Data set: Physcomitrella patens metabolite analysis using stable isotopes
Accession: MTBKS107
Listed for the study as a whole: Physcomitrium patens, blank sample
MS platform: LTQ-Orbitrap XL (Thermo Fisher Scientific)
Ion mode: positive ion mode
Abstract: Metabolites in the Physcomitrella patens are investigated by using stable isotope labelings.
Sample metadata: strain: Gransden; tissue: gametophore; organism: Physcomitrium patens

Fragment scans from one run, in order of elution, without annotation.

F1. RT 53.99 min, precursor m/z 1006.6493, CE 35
361.263 [100]
445.409 [29]
528.766 [35]
541.616 [39]
603.277 [44]
633.278 [55]
665.656 [93]
666.751 [53]
695.448 [28]
696.665 [38]
731.700 [28]
750.510 [33]
826.492 [55]
895.641 [53]
926.071 [43]
949.014 [48]
988.753 [35]
989.874 [36]

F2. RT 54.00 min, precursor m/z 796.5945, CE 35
337.248 [15]
338.378 [17]
415.298 [26]
573.692 [10]
599.320 [11]
600.499 [26]
616.485 [8]
617.491 [43]
618.533 [100]
635.788 [17]
695.485 [10]
715.484 [12]
752.487 [13]
754.597 [8]
762.261 [33]
765.427 [8]
779.547 [23]
780.195 [8]

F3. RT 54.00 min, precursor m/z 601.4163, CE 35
209.141 [6]
221.100 [9]
223.204 [8]
233.248 [4]
373.338 [3]
377.267 [5]
379.308 [3]
391.308 [5]
443.399 [7]
495.451 [3]
508.536 [21]
509.392 [100]
563.386 [4]
564.619 [3]
565.438 [4]
581.457 [10]
582.548 [14]
583.533 [31]

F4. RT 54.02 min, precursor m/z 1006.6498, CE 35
359.230 [3]
361.258 [44]
523.215 [6]
555.467 [4]
573.599 [7]
647.460 [14]
665.420 [100]
791.498 [4]
808.757 [4]
809.487 [14]
827.379 [4]

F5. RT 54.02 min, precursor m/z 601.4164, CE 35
209.255 [8]
221.158 [13]
281.267 [5]
289.350 [4]
377.246 [5]
391.465 [5]
417.450 [5]
443.463 [7]
491.506 [4]
507.426 [4]
508.843 [56]
509.449 [100]
545.448 [4]
563.427 [5]
565.557 [8]
581.489 [11]
582.571 [21]
583.455 [41]

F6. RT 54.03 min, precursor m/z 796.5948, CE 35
313.032 [4]
337.086 [14]
371.233 [3]
415.178 [8]
421.031 [3]
473.388 [3]
511.312 [4]
529.981 [4]
533.210 [5]
599.596 [28]
616.615 [24]
617.599 [100]
651.935 [4]
729.071 [4]
753.871 [4]
761.418 [22]
778.908 [21]
779.550 [6]

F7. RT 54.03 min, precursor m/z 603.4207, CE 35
197.004 [3]
221.172 [5]
223.182 [13]
281.204 [4]
366.264 [5]
379.332 [5]
393.343 [5]
419.370 [6]
445.442 [8]
497.415 [4]
509.323 [5]
510.557 [38]
511.386 [100]
565.496 [6]
582.437 [5]
583.425 [27]
584.530 [17]
585.513 [22]

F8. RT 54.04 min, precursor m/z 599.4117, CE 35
221.139 [13]
289.284 [3]
299.345 [4]
359.259 [3]
364.348 [4]
373.371 [4]
377.285 [7]
391.384 [6]
415.409 [3]
441.356 [6]
489.407 [3]
493.423 [4]
507.391 [100]
563.364 [9]
581.369 [51]

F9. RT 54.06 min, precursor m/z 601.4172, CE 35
209.240 [6]
221.185 [17]
223.248 [11]
233.209 [6]
281.219 [9]
299.287 [7]
377.358 [7]
443.385 [8]
507.402 [42]
508.494 [41]
509.368 [100]
510.503 [21]
520.321 [13]
563.348 [7]
581.422 [43]
582.487 [21]
583.421 [25]
584.425 [13]

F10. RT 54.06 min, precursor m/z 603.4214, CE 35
209.199 [4]
221.202 [6]
223.216 [12]
301.152 [4]
366.395 [5]
379.360 [5]
393.330 [5]
419.361 [6]
445.374 [8]
497.356 [5]
509.230 [8]
510.478 [31]
511.411 [100]
565.435 [6]
582.412 [6]
583.408 [26]
584.431 [14]
585.428 [25]

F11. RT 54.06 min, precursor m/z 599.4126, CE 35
209.165 [4]
221.188 [13]
233.213 [4]
281.233 [4]
299.213 [3]
359.282 [3]
364.287 [5]
373.244 [3]
377.271 [8]
391.401 [5]
415.317 [4]
441.380 [7]
493.447 [5]
507.357 [100]
563.381 [8]
581.384 [43]

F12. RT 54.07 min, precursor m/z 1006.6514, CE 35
351.227 [12]
361.162 [57]
387.249 [15]
471.477 [13]
472.964 [11]
523.223 [22]
576.406 [12]
614.607 [12]
641.503 [12]
647.490 [20]
665.351 [100]
701.379 [11]
827.467 [32]
880.608 [12]
895.373 [21]
925.872 [21]
946.958 [11]
975.252 [14]

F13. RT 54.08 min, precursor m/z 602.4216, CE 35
221.159 [15]
223.166 [14]
377.316 [6]
379.318 [7]
443.200 [11]
444.351 [7]
495.375 [7]
508.783 [13]
509.429 [100]
510.377 [86]
545.500 [6]
563.453 [7]
564.501 [8]
565.484 [8]
581.399 [21]
582.597 [23]
583.455 [66]
584.417 [56]

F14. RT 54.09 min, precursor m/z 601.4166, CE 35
209.248 [8]
221.197 [23]
223.212 [10]
281.282 [7]
365.299 [7]
377.127 [8]
391.394 [9]
443.361 [8]
507.355 [60]
508.447 [43]
509.416 [100]
510.420 [17]
520.208 [16]
563.419 [10]
581.389 [49]
582.476 [25]
583.431 [28]
584.451 [15]

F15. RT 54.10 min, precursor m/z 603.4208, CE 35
209.175 [5]
223.205 [14]
235.245 [5]
281.262 [4]
366.367 [4]
379.288 [5]
393.359 [5]
419.337 [5]
445.357 [8]
497.404 [5]
509.400 [7]
510.522 [36]
511.387 [100]
565.470 [4]
582.655 [8]
583.436 [21]
584.416 [16]
585.489 [24]

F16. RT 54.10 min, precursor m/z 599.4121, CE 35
207.241 [3]
209.149 [4]
221.202 [13]
233.225 [4]
281.186 [4]
299.297 [3]
359.292 [3]
364.345 [4]
377.359 [5]
391.351 [5]
415.341 [4]
441.344 [6]
489.449 [3]
493.471 [4]
507.481 [100]
563.403 [7]
581.393 [41]

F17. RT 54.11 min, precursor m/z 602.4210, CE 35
209.217 [8]
221.114 [14]
222.180 [6]
379.343 [7]
391.353 [7]
392.425 [6]
393.428 [6]
443.264 [10]
495.421 [6]
509.349 [100]
510.388 [67]
563.389 [7]
564.372 [7]
565.459 [7]
581.493 [22]
582.621 [24]
583.426 [69]
584.524 [57]

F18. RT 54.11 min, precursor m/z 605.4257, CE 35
209.228 [8]
223.193 [17]
225.231 [12]
367.324 [6]
379.280 [8]
380.333 [6]
393.315 [7]
446.510 [8]
447.419 [7]
511.547 [22]
512.401 [79]
513.474 [100]
566.411 [8]
567.459 [8]
584.428 [35]
585.480 [60]
586.449 [37]
587.454 [24]

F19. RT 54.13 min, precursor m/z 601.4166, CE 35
209.190 [7]
221.128 [19]
223.136 [12]
233.002 [7]
365.306 [5]
377.216 [8]
391.327 [8]
507.361 [47]
508.343 [36]
509.378 [100]
510.358 [24]
520.315 [11]
563.416 [10]
564.487 [6]
581.401 [42]
582.417 [23]
583.483 [27]
584.488 [13]

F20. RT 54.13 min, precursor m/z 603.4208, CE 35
209.262 [5]
221.257 [5]
223.263 [12]
366.393 [4]
367.309 [4]
379.327 [5]
393.341 [6]
419.313 [5]
445.428 [7]
497.423 [4]
509.312 [9]
510.391 [34]
511.373 [100]
565.440 [7]
582.314 [7]
583.412 [26]
584.447 [21]
585.446 [25]

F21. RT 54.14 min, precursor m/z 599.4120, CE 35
207.228 [4]
221.180 [13]
233.087 [4]
281.239 [4]
299.281 [4]
359.215 [3]
371.297 [3]
377.332 [6]
391.387 [5]
441.303 [7]
489.492 [4]
493.298 [4]
507.312 [100]
563.553 [6]
581.348 [37]

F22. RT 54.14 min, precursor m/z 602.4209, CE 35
221.122 [12]
223.187 [11]
281.347 [5]
289.231 [6]
364.425 [5]
379.325 [8]
391.311 [5]
443.289 [10]
444.426 [7]
509.345 [100]
510.364 [66]
563.429 [6]
565.437 [7]
566.386 [5]
581.461 [20]
582.537 [12]
583.465 [63]
584.504 [42]

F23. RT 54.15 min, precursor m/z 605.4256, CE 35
209.266 [4]
221.138 [4]
223.223 [10]
225.141 [6]
355.326 [4]
393.472 [4]
421.405 [4]
447.322 [7]
499.451 [5]
511.521 [8]
512.423 [21]
513.364 [100]
565.419 [4]
567.498 [4]
584.510 [10]
585.463 [29]
586.488 [11]
587.472 [12]

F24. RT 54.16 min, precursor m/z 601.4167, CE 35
207.245 [6]
209.265 [9]
221.084 [19]
237.288 [6]
281.328 [7]
377.275 [7]
391.268 [9]
507.399 [56]
508.356 [29]
509.369 [100]
510.372 [18]
520.350 [13]
521.342 [7]
563.402 [9]
581.403 [43]
582.469 [22]
583.421 [34]
584.413 [11]

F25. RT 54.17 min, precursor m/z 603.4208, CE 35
221.137 [4]
223.154 [14]
235.198 [4]
283.343 [4]
289.205 [4]
379.344 [4]
393.383 [5]
419.403 [5]
445.413 [8]
497.304 [5]
509.336 [6]
510.560 [31]
511.380 [100]
565.436 [5]
582.606 [6]
583.459 [18]
584.442 [13]
585.528 [25]

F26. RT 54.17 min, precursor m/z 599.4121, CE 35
207.195 [3]
221.204 [18]
237.242 [3]
281.279 [4]
359.398 [3]
364.292 [5]
373.367 [3]
377.367 [5]
391.367 [4]
415.265 [5]
441.409 [7]
489.364 [5]
507.476 [100]
563.474 [8]
581.430 [45]

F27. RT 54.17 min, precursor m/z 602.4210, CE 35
209.218 [7]
221.188 [11]
223.167 [10]
377.326 [5]
379.329 [5]
391.319 [5]
417.380 [6]
443.274 [10]
444.357 [5]
495.310 [5]
509.342 [100]
510.362 [59]
522.216 [6]
563.369 [5]
581.448 [16]
582.617 [18]
583.479 [59]
584.438 [37]

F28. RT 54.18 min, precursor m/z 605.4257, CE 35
209.211 [6]
223.234 [14]
225.249 [9]
289.231 [4]
381.339 [5]
393.469 [5]
421.410 [4]
447.354 [8]
499.394 [4]
511.333 [14]
512.410 [52]
513.379 [100]
566.472 [4]
567.435 [5]
584.404 [20]
585.441 [46]
586.361 [17]
587.504 [17]

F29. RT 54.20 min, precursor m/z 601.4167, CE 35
221.105 [24]
237.207 [8]
299.222 [8]
325.358 [8]
365.293 [8]
377.280 [8]
391.302 [8]
443.293 [8]
507.333 [58]
508.337 [39]
509.366 [100]
510.340 [20]
520.336 [19]
563.396 [11]
581.421 [49]
582.439 [27]
583.380 [34]
584.548 [11]

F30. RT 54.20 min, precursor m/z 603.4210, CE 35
221.197 [6]
223.201 [15]
287.249 [4]
289.246 [5]
366.366 [5]
379.305 [5]
393.391 [6]
419.381 [4]
445.396 [6]
497.472 [6]
509.434 [7]
510.526 [31]
511.463 [100]
565.469 [5]
582.439 [6]
583.420 [24]
584.446 [20]
585.402 [26]

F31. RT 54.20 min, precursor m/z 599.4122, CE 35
209.187 [4]
221.125 [14]
233.219 [3]
235.234 [3]
281.289 [5]
364.258 [4]
365.335 [3]
377.390 [6]
391.405 [5]
441.316 [7]
489.298 [4]
493.305 [4]
507.359 [100]
563.447 [8]
581.377 [48]

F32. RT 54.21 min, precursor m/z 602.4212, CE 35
207.262 [7]
221.181 [16]
223.219 [17]
377.359 [8]
379.378 [8]
391.363 [8]
419.372 [9]
443.390 [13]
509.357 [100]
510.488 [96]
522.465 [7]
563.356 [7]
565.425 [8]
566.477 [7]
581.496 [20]
582.583 [27]
583.447 [62]
584.425 [63]

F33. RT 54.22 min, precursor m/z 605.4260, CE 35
209.233 [5]
223.202 [12]
225.134 [8]
367.317 [5]
379.325 [5]
393.311 [5]
447.416 [7]
499.376 [5]
511.364 [7]
512.423 [40]
513.378 [100]
525.345 [7]
565.181 [5]
567.372 [5]
584.414 [14]
585.404 [39]
586.378 [18]
587.412 [16]

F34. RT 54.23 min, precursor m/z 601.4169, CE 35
221.182 [30]
223.223 [15]
237.185 [8]
299.170 [9]
364.360 [9]
365.343 [9]
391.379 [10]
443.319 [10]
507.386 [81]
508.354 [37]
509.420 [100]
510.413 [8]
520.353 [20]
563.450 [9]
581.418 [52]
582.647 [33]
583.447 [25]
584.425 [12]

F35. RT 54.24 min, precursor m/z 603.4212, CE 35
209.217 [6]
221.195 [7]
223.140 [17]
301.244 [5]
366.261 [5]
379.320 [7]
391.365 [5]
393.318 [7]
419.447 [5]
445.325 [7]
509.518 [10]
510.401 [40]
511.378 [100]
565.456 [8]
582.425 [8]
583.455 [33]
584.413 [25]
585.490 [36]

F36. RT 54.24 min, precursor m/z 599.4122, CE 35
207.131 [5]
209.266 [4]
221.157 [16]
223.222 [4]
237.207 [4]
281.287 [5]
299.195 [6]
359.226 [5]
364.351 [5]
365.309 [5]
377.200 [6]
391.417 [6]
415.379 [4]
441.387 [9]
489.436 [5]
507.373 [100]
563.444 [9]
581.417 [44]

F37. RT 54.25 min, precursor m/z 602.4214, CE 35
209.254 [9]
221.154 [15]
223.198 [19]
235.123 [6]
367.249 [7]
379.348 [8]
391.410 [8]
443.363 [11]
495.316 [6]
508.760 [8]
509.408 [100]
510.318 [84]
522.484 [6]
545.413 [9]
581.410 [17]
582.631 [25]
583.462 [54]
584.418 [46]

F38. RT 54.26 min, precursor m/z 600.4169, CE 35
209.254 [9]
221.124 [30]
222.212 [8]
287.312 [8]
352.300 [8]
359.311 [7]
365.296 [7]
377.332 [11]
391.328 [10]
419.388 [9]
441.314 [9]
507.374 [76]
508.370 [100]
520.491 [12]
563.482 [14]
564.476 [11]
581.388 [84]
582.441 [73]

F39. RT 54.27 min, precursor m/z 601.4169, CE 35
221.140 [33]
223.250 [18]
237.219 [9]
299.156 [9]
325.273 [12]
377.360 [11]
391.377 [13]
443.338 [9]
507.342 [73]
508.404 [41]
509.425 [100]
510.523 [10]
520.299 [24]
563.453 [11]
581.431 [53]
582.423 [28]
583.374 [39]
584.496 [12]

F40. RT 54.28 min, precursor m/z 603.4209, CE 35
209.187 [6]
221.154 [6]
223.282 [15]
225.255 [5]
301.263 [5]
391.322 [5]
393.290 [8]
419.327 [8]
445.443 [7]
497.359 [5]
509.287 [8]
510.316 [28]
511.387 [100]
565.320 [8]
582.385 [7]
583.363 [28]
584.476 [21]
585.419 [35]

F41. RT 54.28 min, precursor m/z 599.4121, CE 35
209.169 [4]
221.165 [16]
223.244 [3]
233.238 [4]
281.275 [4]
287.181 [3]
299.324 [5]
364.314 [4]
377.359 [5]
391.347 [7]
419.267 [4]
441.320 [8]
489.425 [4]
507.394 [100]
543.441 [4]
563.308 [9]
581.382 [49]

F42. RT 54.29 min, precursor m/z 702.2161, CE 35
207.140 [8]
223.075 [11]
267.024 [15]
281.165 [24]
296.992 [14]
341.145 [26]
355.113 [30]
370.980 [53]
428.453 [8]
429.097 [93]
444.960 [100]
518.675 [8]
650.429 [7]
665.770 [17]
666.659 [72]
683.430 [19]
684.262 [13]
685.277 [6]

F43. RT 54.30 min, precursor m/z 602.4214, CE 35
209.238 [9]
221.144 [14]
223.206 [22]
354.274 [7]
377.337 [7]
379.296 [7]
391.373 [11]
443.357 [9]
509.332 [100]
510.400 [99]
522.437 [12]
546.495 [8]
564.426 [7]
565.440 [7]
581.360 [13]
582.599 [28]
583.425 [46]
584.391 [68]

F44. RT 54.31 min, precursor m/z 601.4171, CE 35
221.278 [27]
223.186 [16]
237.219 [10]
377.323 [8]
391.334 [12]
419.319 [8]
507.321 [49]
508.314 [35]
509.391 [100]
510.460 [24]
520.241 [17]
521.443 [8]
563.501 [8]
565.311 [9]
581.407 [38]
582.562 [24]
583.467 [28]
584.498 [9]

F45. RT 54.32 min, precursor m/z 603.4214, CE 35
209.225 [7]
223.199 [19]
235.187 [5]
249.258 [5]
379.317 [7]
391.365 [5]
393.348 [7]
419.314 [6]
445.398 [8]
509.532 [9]
510.489 [35]
511.405 [100]
547.443 [5]
565.479 [8]
582.459 [7]
583.445 [31]
584.414 [20]
585.402 [33]

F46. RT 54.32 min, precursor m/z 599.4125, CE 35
209.236 [5]
221.188 [19]
233.203 [5]
247.113 [4]
281.275 [4]
299.250 [5]
359.263 [4]
365.254 [3]
377.286 [6]
391.358 [8]
415.435 [4]
419.323 [3]
441.308 [6]
489.371 [4]
493.433 [5]
507.334 [100]
563.365 [10]
581.418 [54]

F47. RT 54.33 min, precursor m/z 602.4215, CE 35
209.219 [10]
221.170 [11]
223.254 [14]
224.281 [7]
367.313 [8]
379.375 [8]
391.404 [7]
419.382 [7]
443.332 [10]
444.397 [8]
509.357 [100]
510.387 [82]
522.404 [7]
566.531 [6]
581.396 [20]
582.456 [16]
583.434 [59]
584.418 [52]

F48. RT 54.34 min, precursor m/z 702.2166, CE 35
206.994 [8]
223.022 [16]
267.080 [14]
281.126 [20]
297.077 [12]
341.048 [15]
355.053 [31]
370.964 [40]
429.054 [100]
444.986 [67]
518.762 [5]
650.669 [6]
665.531 [11]
666.459 [64]
682.773 [8]
683.722 [21]
684.786 [7]
685.443 [7]

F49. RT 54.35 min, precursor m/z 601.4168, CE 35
221.113 [33]
223.255 [20]
237.209 [9]
281.317 [8]
299.270 [9]
377.286 [11]
391.361 [11]
443.425 [9]
507.342 [64]
508.530 [47]
509.438 [100]
510.334 [20]
520.237 [16]
563.467 [10]
581.389 [45]
582.387 [24]
583.395 [44]
584.385 [13]

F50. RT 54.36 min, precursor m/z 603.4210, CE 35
209.223 [6]
211.179 [4]
221.251 [5]
223.202 [17]
301.209 [4]
379.374 [4]
393.455 [4]
419.341 [5]
445.395 [10]
509.592 [9]
510.401 [28]
511.398 [100]
522.302 [4]
565.401 [7]
582.596 [6]
583.385 [21]
584.422 [15]
585.521 [29]

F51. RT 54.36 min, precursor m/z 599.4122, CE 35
207.204 [4]
209.135 [5]
221.172 [15]
281.248 [3]
299.192 [5]
359.404 [3]
364.312 [4]
377.295 [6]
391.235 [6]
401.341 [4]
415.275 [3]
441.398 [8]
493.252 [4]
507.356 [100]
543.435 [4]
563.462 [8]
581.388 [45]

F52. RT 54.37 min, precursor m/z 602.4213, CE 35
209.237 [10]
221.186 [20]
223.167 [19]
379.300 [8]
391.375 [10]
392.344 [7]
418.408 [8]
443.380 [11]
444.400 [8]
509.348 [100]
510.343 [97]
563.495 [8]
564.417 [7]
565.446 [8]
581.456 [22]
582.436 [21]
583.439 [80]
584.473 [64]

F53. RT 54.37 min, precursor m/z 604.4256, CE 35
209.178 [10]
223.203 [20]
289.309 [7]
379.320 [9]
391.307 [8]
393.377 [10]
419.291 [7]
445.370 [11]
497.377 [7]
511.338 [100]
512.435 [86]
524.405 [10]
565.477 [10]
566.484 [9]
583.411 [39]
584.427 [36]
585.398 [39]
586.438 [33]

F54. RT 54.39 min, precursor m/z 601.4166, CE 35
221.174 [27]
223.205 [15]
299.075 [8]
365.349 [7]
377.406 [6]
391.406 [10]
417.398 [7]
443.366 [7]
507.424 [64]
508.478 [43]
509.376 [100]
510.466 [18]
520.204 [16]
563.430 [10]
581.423 [44]
582.505 [21]
583.391 [32]
584.460 [12]

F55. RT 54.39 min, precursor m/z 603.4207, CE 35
209.210 [5]
221.054 [7]
223.224 [16]
235.263 [5]
281.149 [5]
379.338 [5]
393.272 [5]
419.289 [6]
445.422 [8]
497.357 [5]
509.331 [8]
510.513 [39]
511.462 [100]
565.401 [5]
582.375 [7]
583.400 [25]
584.419 [19]
585.399 [28]

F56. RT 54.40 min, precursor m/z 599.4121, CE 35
221.148 [12]
233.147 [4]
281.295 [4]
299.236 [4]
359.324 [4]
377.207 [5]
391.320 [5]
415.435 [3]
441.375 [8]
489.311 [3]
493.381 [5]
507.328 [100]
525.296 [4]
563.457 [7]
581.414 [40]

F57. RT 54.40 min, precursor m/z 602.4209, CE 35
209.221 [7]
221.137 [13]
223.241 [13]
289.354 [6]
367.425 [6]
379.308 [7]
391.392 [7]
417.466 [7]
443.237 [10]
509.372 [100]
510.436 [65]
563.485 [7]
564.610 [7]
566.417 [7]
581.371 [20]
582.682 [23]
583.462 [61]
584.416 [54]

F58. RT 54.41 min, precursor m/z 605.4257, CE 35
209.190 [5]
223.247 [11]
225.283 [9]
283.242 [5]
379.360 [8]
393.366 [7]
421.300 [6]
446.409 [4]
447.405 [9]
513.388 [100]
524.315 [4]
565.450 [6]
566.431 [5]
567.370 [6]
584.407 [17]
585.355 [41]
586.470 [25]
587.463 [17]

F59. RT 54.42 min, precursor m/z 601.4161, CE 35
209.262 [8]
221.140 [28]
223.208 [12]
325.246 [6]
377.343 [8]
391.314 [9]
441.337 [7]
443.371 [7]
507.428 [75]
508.406 [37]
509.370 [100]
510.390 [14]
520.406 [11]
563.505 [10]
581.440 [50]
582.441 [25]
583.449 [28]
584.442 [14]

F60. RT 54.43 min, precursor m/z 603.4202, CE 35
209.216 [7]
221.190 [6]
223.225 [16]
289.266 [5]
379.281 [6]
393.325 [7]
419.359 [4]
444.393 [5]
445.351 [8]
497.426 [4]
509.271 [7]
510.485 [45]
511.410 [100]
565.386 [6]
582.392 [6]
583.412 [26]
584.405 [21]
585.421 [33]

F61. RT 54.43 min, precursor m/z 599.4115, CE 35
203.250 [3]
209.247 [3]
221.274 [14]
233.229 [3]
281.241 [4]
299.224 [4]
364.306 [3]
377.310 [6]
391.460 [5]
441.385 [7]
489.420 [4]
493.321 [4]
507.331 [100]
563.481 [6]
581.445 [42]

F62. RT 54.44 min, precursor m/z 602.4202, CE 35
221.172 [12]
223.187 [13]
377.356 [6]
379.358 [8]
391.315 [7]
393.337 [6]
417.354 [6]
443.329 [10]
508.494 [6]
509.410 [100]
510.391 [57]
563.369 [6]
565.427 [9]
566.466 [6]
581.365 [23]
582.575 [21]
583.460 [75]
584.376 [48]

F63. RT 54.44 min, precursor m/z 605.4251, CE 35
209.262 [4]
223.237 [10]
225.226 [9]
283.337 [4]
355.392 [4]
366.280 [4]
381.253 [6]
421.433 [5]
447.378 [6]
511.558 [8]
512.414 [21]
513.397 [100]
525.331 [4]
567.385 [5]
584.425 [12]
585.426 [31]
586.530 [12]
587.536 [10]

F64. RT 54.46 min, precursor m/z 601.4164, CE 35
209.259 [8]
221.161 [25]
223.181 [11]
365.250 [8]
377.402 [8]
391.297 [9]
441.357 [8]
443.357 [8]
507.341 [64]
508.397 [42]
509.361 [100]
510.445 [12]
520.254 [10]
563.413 [10]
581.423 [49]
582.453 [17]
583.379 [30]
584.523 [12]

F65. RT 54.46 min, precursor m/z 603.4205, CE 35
209.245 [5]
221.281 [4]
223.169 [14]
225.130 [5]
281.182 [4]
366.333 [5]
379.389 [5]
393.351 [6]
445.363 [10]
497.485 [5]
509.364 [6]
510.558 [28]
511.385 [100]
565.425 [5]
582.680 [5]
583.455 [21]
584.393 [11]
585.447 [28]

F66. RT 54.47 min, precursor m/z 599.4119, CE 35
207.181 [3]
209.217 [3]
221.210 [12]
233.216 [3]
281.200 [4]
299.299 [4]
364.327 [5]
377.305 [4]
391.447 [5]
441.347 [6]
493.475 [4]
507.373 [100]
563.332 [8]
581.403 [40]

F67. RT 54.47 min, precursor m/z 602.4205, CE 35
209.170 [8]
221.169 [12]
223.266 [13]
249.274 [5]
377.290 [5]
379.278 [6]
417.365 [5]
443.288 [10]
444.402 [5]
495.396 [5]
509.337 [100]
510.428 [83]
564.397 [5]
565.447 [7]
581.419 [14]
582.668 [23]
583.487 [56]
584.437 [45]

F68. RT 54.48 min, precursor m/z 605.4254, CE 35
223.192 [15]
225.231 [8]
283.323 [5]
381.328 [6]
421.423 [6]
446.544 [6]
447.342 [8]
499.426 [6]
511.595 [17]
512.600 [74]
513.407 [100]
565.365 [7]
566.445 [5]
567.560 [7]
584.450 [26]
585.460 [42]
586.413 [23]
587.495 [18]

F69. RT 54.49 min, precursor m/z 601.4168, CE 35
209.210 [6]
221.147 [22]
223.270 [15]
299.344 [6]
377.253 [8]
417.312 [7]
443.332 [10]
507.401 [46]
508.480 [44]
509.394 [100]
510.438 [22]
520.324 [8]
563.495 [8]
564.553 [7]
581.363 [42]
582.447 [22]
583.464 [28]
584.464 [10]

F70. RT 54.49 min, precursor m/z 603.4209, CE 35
209.185 [5]
221.195 [6]
223.207 [14]
235.296 [3]
367.327 [4]
379.351 [6]
393.342 [5]
419.374 [5]
445.379 [10]
497.458 [4]
509.591 [12]
510.416 [33]
511.362 [100]
565.433 [5]
582.641 [11]
583.467 [21]
584.425 [23]
585.464 [26]

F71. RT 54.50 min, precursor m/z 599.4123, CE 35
209.227 [4]
221.173 [13]
281.193 [4]
299.269 [3]
359.255 [3]
364.371 [3]
377.347 [5]
391.364 [4]
415.391 [4]
441.273 [7]
489.497 [4]
493.498 [3]
507.393 [100]
563.442 [8]
581.483 [44]

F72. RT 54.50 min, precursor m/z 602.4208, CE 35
209.198 [6]
221.192 [12]
223.141 [11]
233.240 [7]
365.411 [7]
391.291 [6]
417.378 [6]
443.401 [7]
444.430 [7]
509.307 [100]
510.322 [83]
563.355 [7]
565.478 [6]
566.509 [6]
581.415 [16]
582.579 [22]
583.437 [56]
584.428 [54]

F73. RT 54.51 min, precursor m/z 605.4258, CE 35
209.206 [7]
223.244 [16]
367.339 [5]
379.330 [7]
381.299 [7]
393.324 [7]
421.369 [7]
446.424 [6]
447.308 [8]
511.528 [20]
512.416 [65]
513.384 [100]
566.442 [5]
567.440 [7]
584.359 [28]
585.455 [56]
586.485 [24]
587.403 [21]

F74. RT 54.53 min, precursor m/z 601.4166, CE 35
209.202 [8]
221.152 [20]
223.143 [11]
365.413 [6]
377.232 [9]
417.384 [7]
443.448 [8]
495.387 [7]
507.397 [52]
508.442 [48]
509.409 [100]
510.412 [20]
520.279 [10]
563.420 [12]
581.385 [45]
582.421 [25]
583.454 [26]
584.471 [11]
